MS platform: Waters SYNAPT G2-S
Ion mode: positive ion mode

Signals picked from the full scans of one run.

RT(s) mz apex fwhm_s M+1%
120 453.100 3.5e3 38 -
120 128.071 3.3e3 38 -
120 232.097 3.1e3 24 -
120 165.091 3.0e3 72 -
120 264.124 2.5e3 46 -
120 234.076 2.5e3 53 -
120 252.123 2.4e3 46 -
120 223.059 2.3e3 55 -
120 300.143 1.9e3 38 -
120 396.129 1.9e3 38 -
123 301.086 4.3e3 26 -
123 130.087 4.3e3 24 -
123 160.076 4.2e3 41 -
123 236.092 4.2e3 43 -
123 270.134 4.1e3 24 -
123 304.120 3.5e3 16 -
123 439.120 3.5e3 29 -
123 236.128 3.5e3 29 -
123 241.119 3.5e3 29 -
123 187.110 2.8e3 63 -
123 383.096 2.7e3 38 -
123 443.151 2.4e3 46 -
123 412.124 2.2e3 41 -
123 437.105 2.2e3 29 -
123 246.113 2.1e3 21 -
123 413.105 1.9e3 29 -
128 212.092 4.2e3 33 -
128 194.081 4.2e3 34 -
128 223.144 3.9e3 41 -
128 193.049 3.7e3 24 -
128 211.095 3.6e3 29 -
128 369.115 3.4e3 46 -
128 105.070 3.4e3 78 -
128 181.086 3.3e3 58 -
128 189.091 2.6e3 17 -
128 145.064 2.4e3 21 -
128 133.065 2.3e3 55 -
128 341.122 2.0e3 33 -
128 451.119 1.9e3 58 -
132 207.065 3.4e3 50 -
132 205.123 3.2e3 26 -
132 161.097 2.9e3 61 -
132 175.112 2.8e3 51 -
132 161.060 2.1e3 46 -
132 235.059 2.1e3 26 -
132 308.149 1.7e3 34 -
137 421.110 3.8e3 21 -
137 174.055 2.7e3 67 -
137 290.105 2.2e3 21 -
141 313.162 4.0e3 54 -
141 467.189 2.9e3 41 -
145 278.141 3.9e3 29 -
145 385.111 3.0e3 38 -
145 322.129 2.9e3 29 -
145 103.055 2.4e3 42 -
145 139.076 2.0e3 33 -
145 179.107 2.0e3 70 -
145 302.103 1.8e3 29 -
145 294.136 1.3e3 69 -
149 345.152 4.2e3 26 -
149 278.101 2.9e3 46 -
149 251.090 2.5e3 42 -
149 253.106 2.4e3 38 -
149 284.150 1.8e3 33 -
149 417.173 1.4e3 36 -
153 279.085 4.3e3 41 -
153 307.116 4.1e3 20 -
153 413.177 3.8e3 29 -
153 255.121 3.4e3 29 -
153 291.121 3.2e3 16 -
153 318.228 2.9e3 25 -
153 371.129 2.9e3 34 -
153 453.172 2.7e3 25 -
153 351.142 2.7e3 41 -
153 299.146 2.6e3 36 -
153 441.137 2.6e3 29 -
153 195.101 2.4e3 37 -
153 237.111 2.1e3 20 -
153 331.135 2.0e3 20 -
153 330.135 1.0e3 46 -
153 209.154 1.0e3 36 -
158 303.086 4.2e3 41 -
158 231.102 4.2e3 13 -
158 373.146 4.0e3 34 -
158 107.086 3.6e3 38 -
158 346.131 3.6e3 17 -
158 399.164 3.2e3 20 -
158 443.188 2.9e3 54 -
158 131.086 2.5e3 80 -
158 235.095 2.4e3 61 -
158 479.117 2.2e3 58 -
158 196.076 2.1e3 37 -
158 290.139 1.8e3 54 -
158 273.075 1.6e3 25 -
161 137.097 3.3e3 46 -
161 173.096 2.5e3 17 -
161 201.164 1.7e3 57 -
161 128.063 1.7e3 54 -
161 175.075 1.7e3 49 -
161 109.102 1.6e3 86 -
161 451.159 1.1e3 41 -
161 219.174 1.1e3 32 -
166 317.155 3.3e3 34 -
166 183.102 3.0e3 53 -
166 245.116 2.0e3 29 -
166 163.112 2.0e3 29 -
166 419.094 1.9e3 29 -
166 267.158 1.8e3 74 -
169 223.133 2.2e3 25 -
169 191.144 1.3e3 42 -
174 207.138 3.7e3 36 -
174 274.106 3.0e3 20 -
174 219.102 2.8e3 24 -
174 296.152 2.6e3 29 -
174 268.118 2.6e3 75 -
174 417.115 1.3e3 37 -
174 171.117 1.0e3 49 -
174 276.126 1.0e3 54 -
178 407.095 4.3e3 12 -
178 240.123 3.7e3 16 -
178 371.167 3.7e3 20 -
178 111.081 3.3e3 20 -
178 383.168 2.9e3 37 -
178 325.161 2.2e3 29 -
178 273.113 2.0e3 24 -
178 281.136 1.7e3 52 -
178 447.124 1.5e3 44 -
178 301.074 1.4e3 44 -
178 295.118 1.1e3 37 -
178 251.164 9.3e2 41 -
181 461.105 3.4e3 12 -
181 297.131 3.1e3 20 -
181 280.115 2.4e3 20 -
181 261.074 2.3e3 44 -
181 339.177 2.1e3 32 -
181 123.081 1.9e3 95 -
181 247.093 1.8e3 37 -
181 122.028 1.5e3 36 -
186 407.131 3.7e3 49 -
186 329.215 3.5e3 57 -
186 450.175 3.5e3 12 -
186 189.055 3.4e3 20 -
186 265.143 2.9e3 20 -
186 429.116 2.9e3 34 -
186 201.127 2.8e3 32 -
186 431.187 2.7e3 29 -
186 339.140 2.3e3 17 -
186 297.167 2.3e3 36 -
186 217.123 2.2e3 49 -
186 287.126 1.9e3 29 -
186 333.132 1.9e3 41 -
186 465.171 1.6e3 81 -
186 367.172 1.5e3 20 -
186 203.144 1.1e3 42 -
186 123.118 1.1e3 64 -
186 401.180 1.0e3 49 -
186 170.095 1.0e3 54 -
190 260.091 4.1e3 87 -
190 332.152 3.9e3 17 -
190 286.108 3.6e3 32 -
190 269.150 3.4e3 24 -
190 283.115 2.0e3 41 -
190 195.114 2.0e3 25 -
190 282.132 1.7e3 54 -
190 363.178 1.7e3 20 -
190 217.086 1.6e3 53 -
190 426.180 1.6e3 20 -
190 297.185 1.5e3 32 -
190 193.051 1.5e3 42 -
190 219.063 1.1e3 45 -
195 173.133 2.6e3 54 -
195 243.138 1.3e3 20 -
195 261.149 1.2e3 32 -
198 146.060 3.4e3 13 -
198 287.146 3.4e3 24 -
198 293.100 2.2e3 17 -
198 357.188 2.2e3 41 -
198 275.091 1.5e3 66 -
198 465.138 6.9e2 22 -
203 225.124 4.3e3 24 -
203 233.153 3.3e3 15 -
203 279.120 2.9e3 45 -
203 259.096 2.8e3 45 -
203 293.173 2.0e3 42 -
203 215.143 1.4e3 37 -
203 273.167 8.6e2 20 -
203 229.141 8.1e2 57 -
207 292.119 3.9e3 17 -
207 429.187 3.3e3 24 -
207 295.188 3.1e3 33 -
207 277.142 2.8e3 29 -
207 288.126 2.4e3 29 -
207 457.203 1.7e3 12 -
207 181.123 7.9e2 44 -
210 209.079 4.0e3 20 -
210 135.081 3.8e3 20 -
210 469.176 3.7e3 25 -
210 305.136 3.6e3 25 -
210 407.095 2.9e3 15 -
210 433.112 2.8e3 25 -
210 237.044 2.7e3 29 -
210 447.197 1.9e3 33 -
210 341.176 1.2e3 24 -
215 358.222 4.2e3 29 -
215 506.200 3.3e3 24 -
215 225.044 3.1e3 20 -
215 309.167 2.9e3 17 -
215 321.167 2.3e3 32 -
215 427.229 1.6e3 24 -
215 304.158 1.5e3 37 -
215 411.234 1.3e3 32 -
215 141.019 7.7e2 49 -
215 323.147 6.7e2 74 -
218 471.219 4.1e3 25 -
218 400.082 3.7e3 25 -
218 401.141 3.2e3 29 -
218 394.196 3.1e3 33 -
218 261.110 2.6e3 17 -
218 341.157 1.7e3 64 -
223 477.137 3.6e3 24 -
223 121.102 3.6e3 25 -
223 165.055 3.4e3 25 -
223 405.115 3.2e3 37 -
223 173.079 2.5e3 37 -
223 298.050 2.2e3 17 -
223 221.117 1.6e3 95 -
223 499.121 1.6e3 17 -
223 271.095 1.1e3 28 -
223 263.164 5.2e2 20 -
227 118.066 4.2e3 20 -
227 305.100 4.1e3 20 -
227 137.060 3.8e3 17 -
227 455.188 2.8e3 98 -
227 333.131 2.5e3 20 -
227 279.095 6.2e2 25 -
227 171.150 4.7e2 24 -
232 305.186 2.6e3 44 -
232 377.084 2.3e3 25 -
232 316.156 9.4e2 20 -
235 423.127 3.3e3 20 -
235 335.146 3.3e3 42 -
235 185.117 3.1e3 28 -
235 365.121 3.0e3 20 -
235 421.146 2.7e3 24 -
235 443.154 2.4e3 17 -
235 315.086 1.3e3 28 -
235 177.056 1.0e3 37 -
239 277.106 1.3e3 40 -
239 523.251 1.1e3 32 -
239 201.956 1.0e3 154 -
239 250.900 5.5e2 20 -
243 303.170 3.6e3 32 -
243 477.102 3.2e3 25 -
243 454.208 2.9e3 24 -
243 351.141 1.5e3 20 -
243 474.202 1.2e3 74 -
243 245.117 8.7e2 49 -
243 159.957 7.8e2 49 -
243 189.054 7.4e2 20 -
247 548.272 4.2e3 17 -
247 467.153 4.2e3 24 -
247 281.099 3.4e3 17 -
247 182.058 2.0e3 17 -
247 331.115 1.8e3 29 -
247 465.136 1.2e3 29 -
247 205.087 1.1e3 29 -
247 351.144 9.1e2 40 -
247 407.204 4.6e2 20 -
252 407.167 3.4e3 12 -
252 431.131 3.1e3 21 -
252 303.134 2.6e3 44 -
252 167.107 2.6e3 24 -
252 397.147 1.9e3 42 -
252 357.134 8.6e2 32 -
252 281.136 6.5e2 73 -
252 359.148 4.9e2 36 -
255 505.240 4.4e3 20 -
255 403.090 3.9e3 42 -
255 231.138 3.6e3 20 -
255 172.977 3.4e3 17 -
255 249.148 3.0e3 20 -
255 413.141 2.6e3 20 -
255 159.117 2.6e3 24 -
255 219.138 2.5e3 42 -
255 143.086 2.1e3 45 -
255 199.148 2.1e3 32 -
255 123.081 1.8e3 24 -
255 441.175 1.6e3 25 -
255 141.070 1.4e3 45 -
255 245.154 1.4e3 29 -
255 217.087 1.1e3 45 -
255 171.117 1.0e3 40 -
255 757.239 6.9e2 40 -
255 499.216 6.5e2 36 -
260 445.146 3.6e3 37 -
260 232.098 3.6e3 24 -
260 141.019 2.2e3 29 -
260 735.265 1.9e3 29 -
260 199.076 1.6e3 33 -
260 382.070 1.5e3 32 -
260 173.096 1.4e3 20 -
260 354.227 1.4e3 33 -
260 171.081 1.2e3 49 -
260 518.162 9.9e2 40 -
260 132.081 9.9e2 37 -
264 253.142 4.4e3 33 -
264 223.073 4.2e3 17 -
264 469.203 3.9e3 20 -
264 149.133 3.8e3 17 -
264 195.138 3.6e3 17 -
264 451.155 2.5e3 24 -
264 460.102 2.4e3 15 -
264 410.185 1.1e3 32 -
264 217.106 4.5e2 40 -
267 292.120 1.4e3 20 -
272 239.140 4.4e3 13 -
272 310.086 4.2e3 21 26
272 231.137 4.2e3 13 -
272 431.122 4.0e3 45 -
272 229.122 3.3e3 20 -
272 163.076 3.2e3 20 -
272 223.133 2.5e3 42 -
272 292.076 2.5e3 33 -
272 205.123 2.2e3 20 -
272 284.070 1.8e3 33 -
272 181.086 1.8e3 25 -
272 181.123 1.5e3 33 -
272 109.065 1.0e3 57 -
272 297.078 1.0e3 24 -
272 232.998 9.2e2 50 -
272 187.112 8.3e2 37 -
275 289.105 2.0e3 25 -
275 304.117 1.9e3 28 -
275 271.205 7.7e2 29 -
275 141.984 7.2e2 122 -
275 427.230 6.5e2 20 -
275 309.937 5.2e2 50 -
280 235.132 3.9e3 21 -
280 273.110 3.4e3 20 -
280 308.152 3.1e3 28 -
280 217.159 1.9e3 25 -
280 305.089 1.3e3 37 -
280 130.967 1.1e3 135 -
280 165.070 6.3e2 29 -
280 219.102 5.8e2 28 -
280 357.188 4.5e2 28 -
280 227.884 3.5e2 17 -
280 123.044 3.2e2 37 -
284 223.094 4.4e3 17 -
284 191.143 2.3e3 28 -
284 239.060 2.0e3 25 -
284 405.115 1.0e3 24 -
289 121.066 4.4e3 20 -
289 457.204 3.3e3 35 -
289 151.923 1.2e3 97 -
289 218.929 1.1e3 117 -
289 306.096 1.1e3 15 -
289 136.932 8.8e2 73 -
289 117.936 8.6e2 147 -
289 194.118 7.9e2 57 -
289 486.233 7.8e2 40 -
289 144.993 7.0e2 77 -
289 445.111 6.8e2 28 -
289 291.157 6.2e2 33 -
289 296.153 5.6e2 28 -
292 537.229 4.0e3 15 -
292 165.091 2.9e3 25 -
292 197.081 2.7e3 15 -
292 307.115 2.5e3 28 -
292 433.196 1.5e3 20 -
292 465.174 1.2e3 25 -
292 471.183 8.4e2 37 -
292 142.967 7.4e2 139 -
292 261.111 6.3e2 37 -
292 171.150 5.2e2 77 -
292 124.956 5.0e2 48 -
296 523.080 4.3e3 24 -
296 443.096 3.8e3 24 -
296 179.034 3.1e3 24 -
296 137.060 2.7e3 15 -
296 371.203 2.2e3 32 -
296 467.187 2.0e3 20 -
296 263.128 1.7e3 28 -
296 196.976 1.5e3 20 -
296 170.997 3.6e2 35 -
300 191.107 2.8e3 17 -
300 151.076 2.6e3 17 -
300 149.097 2.5e3 17 -
300 233.077 1.9e3 28 -
300 239.126 1.8e3 24 -
300 167.107 1.1e3 17 -
300 219.175 1.0e3 28 -
300 481.203 7.3e2 24 -
304 431.188 3.8e3 32 -
304 260.129 3.3e3 28 -
304 299.200 2.6e3 21 -
304 181.085 2.0e3 21 -
304 191.143 2.0e3 17 -
304 427.156 1.9e3 28 -
304 574.238 1.9e3 17 -
